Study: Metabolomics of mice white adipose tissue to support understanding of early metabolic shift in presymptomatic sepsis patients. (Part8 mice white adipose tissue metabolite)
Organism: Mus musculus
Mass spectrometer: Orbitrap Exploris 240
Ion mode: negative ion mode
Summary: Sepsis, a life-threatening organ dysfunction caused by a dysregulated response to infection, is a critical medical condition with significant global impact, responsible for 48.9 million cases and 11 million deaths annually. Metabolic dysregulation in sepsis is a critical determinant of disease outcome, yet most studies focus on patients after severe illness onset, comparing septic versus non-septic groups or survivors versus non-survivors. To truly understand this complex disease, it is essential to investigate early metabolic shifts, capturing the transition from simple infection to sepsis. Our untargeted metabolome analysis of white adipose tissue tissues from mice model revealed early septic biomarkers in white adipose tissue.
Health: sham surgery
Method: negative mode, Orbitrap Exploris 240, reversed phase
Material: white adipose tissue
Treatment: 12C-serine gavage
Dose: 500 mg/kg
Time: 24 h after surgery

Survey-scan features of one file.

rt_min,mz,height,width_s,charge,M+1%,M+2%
0.03,328.790,7.4e4,3,-,-,-
0.06,169.925,1.1e5,9,-,-,-
0.06,347.832,1.1e5,7,-,-,-
0.06,349.829,8.9e4,5,-,-,-
0.06,351.827,6.5e4,6,-,-,-
0.08,133.907,8.5e4,10,-,-,-
0.08,146.931,5.7e4,62,-,-,-
0.08,646.687,3.8e4,12,-,-,-
0.09,131.952,6.4e4,10,-,-,-
0.09,320.864,3.0e4,8,-,-,-
0.10,189.932,6.2e4,14,-,-,-
0.10,512.794,4.6e4,11,-,-,-
0.10,509.798,4.3e4,8,-,-,-
0.10,533.775,2.8e4,9,-,-,-
0.11,144.943,1.2e5,17,-,-,-
0.11,219.952,8.2e4,13,-,-,-
0.11,335.862,7.6e4,8,-,-,-
0.11,232.931,7.4e4,23,-,-,-
0.11,262.858,5.6e4,7,-,-,-
0.11,229.937,4.1e4,16,-,-,-
0.11,292.869,3.9e4,10,-,-,-
0.11,162.934,3.6e4,6,-,-,-
0.11,90.998,3.0e4,13,-,-,-
0.12,482.790,7.3e4,15,1,29,82
0.12,322.879,4.8e4,10,-,-,-
0.12,558.716,2.9e4,6,-,-,-
0.12,294.869,2.9e4,6,-,-,-
0.13,143.935,1.4e5,62,-,-,-
0.13,494.790,1.3e5,9,1,26,40
0.13,338.859,1.3e5,15,-,-,-
0.13,102.934,9.9e4,27,-,-,-
0.13,274.859,9.5e4,56,-,-,-
0.13,362.875,8.7e4,60,-,-,-
0.13,188.933,8.5e4,15,-,-,-
0.13,349.868,8.0e4,15,-,-,-
0.13,554.719,7.9e4,8,-,-,-
0.13,138.907,7.5e4,16,-,-,-
0.13,92.920,5.7e4,11,-,-,-
0.13,654.720,5.6e4,8,-,-,-
0.13,408.789,5.5e4,13,-,-,-
